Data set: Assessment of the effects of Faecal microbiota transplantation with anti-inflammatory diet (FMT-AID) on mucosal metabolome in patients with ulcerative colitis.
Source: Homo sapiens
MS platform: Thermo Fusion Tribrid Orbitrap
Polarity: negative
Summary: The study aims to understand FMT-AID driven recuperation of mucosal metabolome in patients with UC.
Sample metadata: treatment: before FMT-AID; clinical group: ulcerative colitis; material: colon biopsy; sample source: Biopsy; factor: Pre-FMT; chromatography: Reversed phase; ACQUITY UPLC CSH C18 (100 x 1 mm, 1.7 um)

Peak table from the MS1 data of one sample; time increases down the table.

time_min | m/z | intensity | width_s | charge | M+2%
13.09 | 279.857 | 1.4e4 | 70 | - | -
13.09 | 393.850 | 8.4e3 | 59 | - | -
13.09 | 375.844 | 8.3e3 | 87 | - | -
13.09 | 177.056 | 7.4e3 | 27 | - | -
13.09 | 324.882 | 6.8e3 | 11 | - | -
13.12 | 204.957 | 6.7e3 | 18 | - | -
13.12 | 196.062 | 6.2e3 | 9 | - | -
13.15 | 116.931 | 1.1e4 | 43 | - | -
13.15 | 89.026 | 8.5e3 | 18 | - | -
13.15 | 197.082 | 6.0e3 | 23 | - | -
13.18 | 651.097 | 7.4e3 | 34 | - | -
13.18 | 102.028 | 6.8e3 | 15 | - | -
13.21 | 90.994 | 4.2e4 | 39 | - | -
13.21 | 248.910 | 7.2e3 | 39 | - | -
13.21 | 133.014 | 6.4e3 | 41 | - | -
13.24 | 667.093 | 2.2e4 | 61 | - | -
13.24 | 338.874 | 5.7e3 | 11 | - | -
13.27 | 320.063 | 6.8e3 | 34 | - | -
13.27 | 205.087 | 6.7e3 | 22 | - | -
13.30 | 91.013 | 4.0e4 | 18 | - | -
13.30 | 259.910 | 5.5e3 | 25 | - | -
13.33 | 456.861 | 6.0e3 | 15 | - | -
13.33 | 84.990 | 5.9e3 | 29 | - | -
13.33 | 172.958 | 5.8e3 | 13 | - | -
13.37 | 197.963 | 5.9e3 | 13 | - | -
13.42 | 111.045 | 8.3e3 | 15 | - | -
13.45 | 112.999 | 2.0e4 | 16 | - | -
13.45 | 232.934 | 7.6e3 | 41 | - | -
13.48 | 91.014 | 2.5e4 | 5 | - | -
13.48 | 286.912 | 5.9e3 | 9 | - | -
13.51 | 89.015 | 1.1e4 | 38 | - | -
13.51 | 155.046 | 6.6e3 | 39 | - | -
13.54 | 232.059 | 9.8e3 | 12 | - | -
13.57 | 91.013 | 4.1e4 | 30 | - | -
13.57 | 112.051 | 6.9e3 | 21 | - | -
13.60 | 489.829 | 6.7e3 | 25 | - | -
13.63 | 90.994 | 4.6e4 | 38 | - | -
13.66 | 161.926 | 5.6e3 | 20 | - | -
13.66 | 108.045 | 5.5e3 | 12 | - | -
13.69 | 211.908 | 6.2e3 | 14 | - | -
13.69 | 115.004 | 5.3e3 | 14 | - | -
13.75 | 91.002 | 3.5e4 | 18 | - | -
13.75 | 91.011 | 2.3e4 | 11 | - | -
13.75 | 177.056 | 6.7e3 | 27 | - | -
13.81 | 171.947 | 7.1e3 | 27 | - | -
